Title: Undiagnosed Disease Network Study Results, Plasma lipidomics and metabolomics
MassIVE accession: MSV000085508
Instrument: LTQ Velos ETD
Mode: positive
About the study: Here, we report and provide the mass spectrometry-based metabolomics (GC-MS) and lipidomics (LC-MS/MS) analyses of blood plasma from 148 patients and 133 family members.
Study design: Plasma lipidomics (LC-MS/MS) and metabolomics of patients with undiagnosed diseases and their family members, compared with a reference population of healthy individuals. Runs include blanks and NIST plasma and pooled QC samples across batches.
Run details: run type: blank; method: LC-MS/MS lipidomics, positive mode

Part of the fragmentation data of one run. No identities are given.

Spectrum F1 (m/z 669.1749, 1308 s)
283.2627 97
286.8138 10
311.2936 100
312.2950 25
325.8258 13
443.0699 11
458.1711 11
545.0934 11

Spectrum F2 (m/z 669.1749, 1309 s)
206.9692 12
251.1540 11
281.1852 11
283.3088 100
284.2624 17
297.2897 19
325.1848 12
339.1992 19
353.2165 14
365.1858 16
367.2843 13
379.3468 12
381.1884 17
397.4818 10
407.4010 12
410.3245 13
411.2845 10
425.1440 20
429.4898 16
454.1076 15
481.2814 12
495.5117 11
509.3986 14
521.4833 20
523.2766 23
524.6276 10
537.4133 14
539.4778 18
581.3948 24
595.4651 13
609.2695 44
611.3328 19
650.6583 55
651.5939 39
652.6392 23
660.0596 13

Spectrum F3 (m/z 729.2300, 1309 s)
93.0830 66
105.0592 68
195.8947 89
255.1269 79
492.6754 96
499.0330 79
560.5275 78
578.3567 100

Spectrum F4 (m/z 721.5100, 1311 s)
255.2906 11
269.2865 11
283.3503 16
359.1523 10
449.1981 10
477.4096 10
479.4487 14
489.4002 9
491.4664 14
493.3391 15
519.3167 13
531.3220 10
533.3809 15
535.4405 10
547.3781 10
563.0858 14
565.6124 10
574.5963 10
589.4007 12
591.4171 47
607.4537 10
632.8673 10
633.5940 18
647.4269 29
661.3780 100
662.3987 15
663.4650 33
675.4596 12
677.2553 19
678.6144 12
685.5929 16
686.6392 14
694.7645 37
703.0123 45
703.6461 85
704.6431 25

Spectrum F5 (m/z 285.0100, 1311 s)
97.0640 21
98.9751 60
108.9689 21
109.1000 27
128.9305 26
154.1195 100
183.0473 22
210.1616 23
214.9376 20
230.1678 21
238.1724 23
249.9334 22
285.0129 29

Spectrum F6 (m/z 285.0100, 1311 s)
121.1031 3
123.0583 14
125.0414 4
137.1108 8
139.1448 4
154.1768 28
155.1000 9
171.1626 3
173.1277 6
179.1430 4
181.1870 4
183.0924 6
185.1902 9
189.1303 6
197.1722 15
199.2337 4
201.1684 3
205.1563 6
207.1664 8
211.2535 7
221.2766 3
223.1044 5
224.1043 5
225.1198 22
227.1954 12
239.1221 24
240.2846 5
241.2470 3
242.2865 5
243.1235 30
249.2009 10
257.1698 4
267.1521 100
268.3268 10
269.0842 26

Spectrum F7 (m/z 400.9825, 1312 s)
123.1217 3
183.2334 3
199.0978 18
200.1366 9
255.1267 5
269.1722 5
271.2093 6
283.3248 8
299.1816 61
300.1956 100
301.1753 16
311.3717 46
312.3392 14
313.2495 5
327.2221 5
341.2410 15
343.2016 4
354.3762 5
355.2732 6
359.2487 4
364.4320 4
365.4203 9
382.3652 29
383.2784 49
384.3181 9
386.0833 8
392.8173 5

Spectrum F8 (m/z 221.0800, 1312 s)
133.1005 31
160.0281 100
161.0311 23
161.0959 50
161.1307 29
163.0746 24
163.1107 44
175.1115 86
175.1476 32
178.0393 23
179.1065 44
193.1246 22
203.1052 45
203.1413 28
203.1807 21

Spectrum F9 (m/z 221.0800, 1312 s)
109.0293 3
113.0633 8
123.0745 5
135.1674 4
149.0810 4
151.1205 8
159.1546 5
161.1573 27
162.1869 3
163.1767 20
175.1758 29
177.0061 9
193.1649 19
203.1425 100

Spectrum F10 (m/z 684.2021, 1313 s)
147.0655 6
149.0447 35
167.0550 6
207.0321 7
221.0842 49
223.0634 9
225.0427 34
239.0945 19
266.9990 9
281.0506 18
285.0092 23
295.1024 4
299.0613 16
324.9858 3
341.0174 100
355.0695 78
359.0279 97
400.9842 17
415.0370 4
418.9949 5
429.0881 44
475.0026 9
489.0555 3

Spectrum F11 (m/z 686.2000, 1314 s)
147.0650 10
149.0446 64
151.0415 11
167.0542 12
207.0316 9
221.0840 73
222.0845 19
223.0798 22
225.0425 51
226.0425 15
227.0387 15
239.0946 32
266.9973 8
281.0505 18
283.0484 10
285.0087 28
286.0084 13
287.0064 19
299.0601 17
300.0623 8
301.0586 12
341.0172 90
342.0171 52
343.0149 100
355.0691 62
356.0704 35
357.0674 75
359.0276 85
360.0281 40
361.0259 94
400.9848 10
402.9828 21
429.0877 25
430.0888 18
431.0867 59
477.0003 15

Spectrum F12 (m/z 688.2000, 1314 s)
149.0446 47
151.0416 29
221.0838 47
222.0850 24
223.0801 31
224.0802 9
225.0430 37
225.0676 10
226.0421 15
227.0394 25
239.0952 18
241.0902 9
283.0471 11
285.0091 10
287.0085 23
301.0583 17
341.0163 34
342.0195 36
343.0148 91
344.0134 42
345.0138 38
355.0684 28
356.0702 27
357.0671 79
358.0668 31
359.0596 37
360.0282 26
361.0254 100
362.0258 44
363.0232 50
402.9836 9
404.9762 11
431.0869 42
432.0863 25
433.0830 30
478.9940 11

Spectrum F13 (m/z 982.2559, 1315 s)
147.0668 3
149.0444 15
167.0572 3
207.0334 4
221.0820 3
223.0635 25
225.0428 17
240.2597 3
266.9983 13
281.0504 43
283.2629 18
284.2654 7
285.0091 36
299.0608 35
311.2943 16
312.2970 9
331.8584 3
341.0167 29
355.0694 100
359.0272 35
371.0960 4
400.9831 4
415.0312 5
429.0886 11
730.4188 3

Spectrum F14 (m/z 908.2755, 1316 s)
130.9952 7
149.0445 23
167.0577 6
172.8057 6
215.2655 6
223.0615 15
225.0429 13
225.8132 6
226.0419 7
241.2180 5
246.2927 6
266.9993 10
281.0513 31
282.0517 13
283.2636 7
285.0089 51
286.0111 11
295.0145 5
299.0613 26
300.0620 16
337.1117 7
341.0160 40
342.0164 16
355.0696 100
356.0709 70
359.0281 36
360.0257 15
486.5260 6
490.2334 7
515.7361 7
538.0198 5
596.3903 7
665.8293 6
671.1796 8
719.9700 8

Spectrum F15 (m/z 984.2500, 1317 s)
110.0561 6
140.8620 6
149.0455 11
196.0206 6
221.0896 8
223.0636 20
225.0433 26
228.8424 7
266.9972 12
281.0500 42
282.0501 12
283.0484 12
285.0091 39
286.0132 10
287.0085 11
299.0610 47
301.0579 9
332.2188 7
341.0185 32
342.0157 16
343.0151 20
355.0702 100
356.0704 48
357.0675 48
359.0291 35
360.0301 20
360.7927 6
361.0296 11
429.0877 9
550.7591 9
634.4970 8
649.4115 7
649.8638 8
757.1116 7
855.4933 7
868.4344 7

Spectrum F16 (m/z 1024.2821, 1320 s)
311.3869 35
347.1672 13
361.3582 12
393.3410 14
427.1371 15
521.2170 13
549.3350 16
657.4445 12
695.5905 22
728.0895 30
731.5286 12
735.6677 12
737.6392 14
740.0539 14
741.7785 15
745.5254 27
751.5153 12
757.1615 12
758.1670 18
816.2563 46
824.1834 20
846.3141 18
867.6619 15
906.8760 20
922.7214 14
925.8580 12
937.1844 60
937.8635 12
940.7116 34
965.6614 45
967.5510 53
981.5485 21
1007.1481 100
1007.8221 67
1009.0895 42
1016.2365 27

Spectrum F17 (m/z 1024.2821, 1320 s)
252.1647 20
415.0144 22
463.2333 17
469.4813 19
496.3124 19
524.5411 24
534.9625 18
535.5773 16
561.5458 22
596.1296 21
639.4252 22
657.5476 19
678.5925 28
717.0721 17
718.5446 17
721.7967 16
769.3799 33
776.7938 24
780.2335 23
794.4234 17
797.8408 21
863.2267 33
903.7279 23
920.1316 36
921.8005 18
924.9821 23
936.1474 49
939.3879 30
948.4146 25
963.2636 38
964.9283 40
987.9753 23
988.8238 20
1006.4683 100
1008.0342 41
1008.8416 17

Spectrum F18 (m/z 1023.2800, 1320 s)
453.3432 20
477.3488 19
487.4362 23
509.3267 30
579.7943 24
581.3785 24
607.5233 22
622.3728 26
623.2606 20
627.3829 19
637.3789 18
641.5723 23
655.8688 28
661.5413 46
687.6956 20
694.7112 21
751.4269 24
780.4171 24
781.8250 24
831.0923 32
833.5038 24
891.8657 21
893.4536 50
919.0350 29
938.4183 27
949.1212 49
960.5684 24
963.8746 44
965.6649 79
979.7455 44
987.7587 22
988.5872 23
993.9368 41
1004.9219 46
1005.9819 100
1014.4161 41

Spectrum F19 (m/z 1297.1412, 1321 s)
1175.1707 12
1249.2061 22
1263.1455 100
1264.1492 3
1265.1816 15
1281.1908 6

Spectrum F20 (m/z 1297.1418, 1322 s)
1174.1074 13
1248.1063 22
1262.1156 100
1263.0916 5
1264.1381 18
1280.1298 7

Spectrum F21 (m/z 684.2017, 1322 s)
147.0656 7
149.0448 38
167.0552 7
207.0323 7
221.0843 49
223.0634 7
225.0427 35
239.0946 19
266.9989 10
281.0506 19
285.0092 28
299.0615 16
324.9862 5
341.0175 100
355.0697 62
359.0280 100
400.9846 17
415.0366 3
418.9953 6
429.0884 25
475.0041 7

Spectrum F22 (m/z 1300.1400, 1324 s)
1177.1923 12
1251.0803 24
1265.0806 100
1266.3274 4
1267.1403 14
1283.0735 6

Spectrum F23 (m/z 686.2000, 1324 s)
147.0655 13
149.0448 64
151.0413 11
167.0555 10
207.0323 9
221.0843 72
222.0845 20
223.0804 25
225.0429 55
226.0425 12
227.0394 16
239.0946 27
266.9979 11
281.0511 21
282.0506 10
283.0489 12
285.0093 32
286.0089 11
287.0062 18
299.0616 18
301.0602 14
341.0175 98
342.0178 57
343.0155 98
355.0696 69
356.0704 38
357.0673 79
359.0279 100
360.0280 54
361.0259 95
401.9843 10
402.9822 24
429.0886 30
430.0890 22
431.0870 57
477.0009 17

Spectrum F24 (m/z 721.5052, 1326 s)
255.1592 3
283.2405 4
293.1999 2
405.3176 3
419.4088 2
451.1799 3
463.3267 2
465.3973 4
479.2626 2
493.1693 3
509.4429 2
519.4199 2
533.4127 2
535.2673 3
551.4064 2
561.4827 2
563.3748 2
574.3829 2
591.3668 8
603.4719 2
607.5120 3
633.5001 5
645.4376 2
647.3232 3
661.3134 19
663.3637 10
675.5892 3
676.6797 2
677.5193 3
685.6201 5
691.2702 2
694.7294 4
702.7156 6
703.5580 17
704.5544 6
721.4957 100

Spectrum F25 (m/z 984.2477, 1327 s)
132.1451 20
193.8809 17
223.0628 27
239.9624 15
281.0500 30
282.0495 20
285.0074 46
299.0614 50
330.7412 17
342.0240 18
355.0688 100
356.0681 42
357.0662 51
359.0345 23
450.2072 16
584.8215 14
743.4257 20
760.7381 18
777.8604 20
979.7621 16

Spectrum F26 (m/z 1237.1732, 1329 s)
1027.0922 6
1100.4816 6
1101.2324 26
1115.1747 15
1131.2990 4
1188.6104 26
1189.2104 85
1203.1343 100
1204.1608 7
1205.1516 29
1221.1077 25

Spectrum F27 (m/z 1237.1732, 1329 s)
1026.2240 5
1099.1985 6
1100.1543 28
1113.3638 4
1114.1804 15
1130.0963 4
1186.9440 4
1188.1544 100
1201.0226 6
1202.1862 88
1203.1625 5
1204.1444 28
1219.0961 3
1220.1659 20

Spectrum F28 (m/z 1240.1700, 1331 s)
1029.2126 4
1102.3896 7
1103.1560 25
1116.2711 3
1117.1897 16
1133.2908 3
1190.3446 15
1191.2085 100
1204.5286 14
1205.2509 72
1206.5913 8
1207.2458 24
1222.3398 7
1223.2159 22
1240.1622 6

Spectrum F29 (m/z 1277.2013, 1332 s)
295.1784 30
448.0367 21
636.4707 24
673.4330 21
680.7145 24
746.4501 29
784.7772 25
813.7169 25
817.8096 25
828.9767 20
842.0539 28
880.0428 47
897.7946 22
900.2302 29
912.3672 44
954.2752 30
957.9913 26
962.6935 26
964.0591 20
982.8094 46
1030.4670 22
1052.0848 26
1079.6479 34
1085.6997 57
1106.9164 53
1150.2283 29
1164.6687 22
1189.2853 37
1190.2465 100
1218.4750 73
1219.6653 24
1235.8721 32
1248.3929 37
1260.4462 98
1261.2451 93
1262.2377 25

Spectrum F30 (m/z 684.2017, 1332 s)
147.0655 7
149.0448 39
167.0552 6
207.0322 7
221.0843 49
223.0635 9
225.0428 38
239.0947 19
266.9987 8
281.0508 18
285.0092 28
299.0612 16
324.9865 4
341.0176 100
355.0697 62
359.0280 96
400.9844 19
418.9954 7
429.0883 27
475.0024 7

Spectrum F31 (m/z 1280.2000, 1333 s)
309.6944 60
310.3672 45
497.6778 56
657.3134 52
679.6337 52
681.5360 40
789.8572 44
859.6147 47
866.7577 37
880.4426 38
900.5439 34
929.9487 81
956.9687 58
996.0703 53
999.1303 51
1000.7060 48
1067.1442 64
1081.9575 50
1091.3112 47
1116.2161 48
1119.8969 34
1149.8750 63
1183.9954 42
1191.8788 77
1192.4998 55
1217.3018 55
1220.2230 100
1224.0294 65
1225.2554 39
1236.0920 98
1237.1068 57
1249.7931 80
1252.1710 43
1256.0028 38
1261.9960 86
1262.9282 43

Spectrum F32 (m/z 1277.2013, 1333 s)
325.2599 12
397.2793 11
717.5117 12
755.7726 12
767.5147 22
906.1589 12
907.6006 10
929.4158 29
981.4565 11
989.2554 15
995.4008 11
1003.3867 9
1006.8246 11
1017.3992 14
1041.2812 12
1058.4767 12
1101.0205 23
1105.7482 18
1106.3856 9
1115.1831 56
1141.2402 12
1160.9435 12
1187.2272 14
1188.2330 27
1189.1754 100
1192.2395 33
1214.4760 13
1217.1794 41
1218.0067 19
1219.1393 29
1241.4824 16
1246.0613 17
1247.2095 10
1258.1389 9
1258.9353 10
1260.2753 67

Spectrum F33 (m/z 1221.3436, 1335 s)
281.0690 9
326.0078 4
341.0406 5
355.0310 29
356.0374 8
357.1224 12
371.1291 6
429.1868 33
430.0902 15
431.0667 9
445.2925 9
447.3538 7
503.2115 14
504.2280 11
505.0010 8
555.7369 5
653.2896 3
727.2101 6
742.2900 3
816.4661 3
964.3599 4
1039.6262 4
1169.7800 3
1184.8494 3
1186.2277 8
1187.3779 100
1204.7350 10
1206.1511 4

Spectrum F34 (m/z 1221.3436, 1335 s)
269.0140 8
281.0287 7
299.0709 10
341.1225 13
355.2025 60
356.1271 18
371.2460 32
372.1718 10
372.9406 12
415.3090 8
429.1325 51
430.2397 25
445.3615 21
446.2611 17
503.1262 49
504.1816 18
519.4457 8
615.4969 6
671.3146 6
743.6385 7
815.1767 9
947.1750 8
962.4487 14
963.4521 6
964.8716 18
997.0181 12
1037.6230 6
1132.6515 26
1161.1858 11
1169.4722 7
1170.5559 33
1183.8020 32
1184.7013 9
1185.8201 51
1186.5687 100
1203.9967 9

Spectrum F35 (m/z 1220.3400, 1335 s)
267.0240 4
280.9731 18
325.0866 4
340.9997 10
355.1089 43
371.2136 4
429.1042 39
445.1966 12
503.1989 41
577.2329 4
815.5140 4
864.2850 3
939.6026 3
945.2640 5
947.2621 6
1073.7808 4
1130.9753 5
1135.7490 3
1157.9796 3
1160.0979 4
1161.2777 4
1183.4612 14
1184.2445 23
1185.3353 100
1187.0835 4
1202.2285 3

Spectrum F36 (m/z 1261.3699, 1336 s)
505.0126 3
610.1068 5
646.7537 3
952.2854 5
981.9341 6
1032.3184 3
1039.2809 5
1057.4485 3
1085.0344 8
1086.1619 5
1100.0298 35
1138.4651 6
1174.0956 100
1176.3445 4
1177.0096 7
1224.2218 6
1244.0055 6
1244.8076 5
1245.5525 7

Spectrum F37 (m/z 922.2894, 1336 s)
149.0447 13
221.0840 3
223.0634 11
225.0424 10
266.9988 13
281.0506 28
285.0092 37
299.0612 25
341.0175 37
355.0695 100
359.0279 39
371.1013 5
415.0341 4
429.0884 10

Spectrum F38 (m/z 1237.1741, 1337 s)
1027.2496 4
1100.3018 4
1101.2036 23
1115.1066 29
1131.1904 51
1189.1901 100
1202.1489 4
1203.2755 50
1204.6832 9
1205.2981 16
1220.3923 9
1221.2498 44

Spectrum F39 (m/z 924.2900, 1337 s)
147.0647 5
149.0447 21
195.1033 3
223.0638 15
225.0439 12
266.9990 14
268.0035 4
268.9958 4
281.0506 35
282.0513 9
283.0478 12
285.0095 40
286.0108 14
287.0060 12
299.0612 31
300.0592 7
301.0600 7
341.0171 33
342.0182 19
343.0160 18
355.0697 100
356.0699 45
357.0676 50
359.0276 40
360.0282 15
361.0266 19
407.9775 4
415.0343 4
429.0892 10
430.0865 5
431.0862 5
432.1643 3
465.6968 4
491.8345 3
571.6166 3
737.0400 4

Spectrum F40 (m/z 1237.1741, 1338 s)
1026.1442 4
1099.2957 9
1100.1151 21
1113.0575 5
1114.1298 31
1129.9562 57
1188.0303 100
1201.6562 14
1202.3083 40
1204.0591 23
1219.9712 47
1220.8311 4
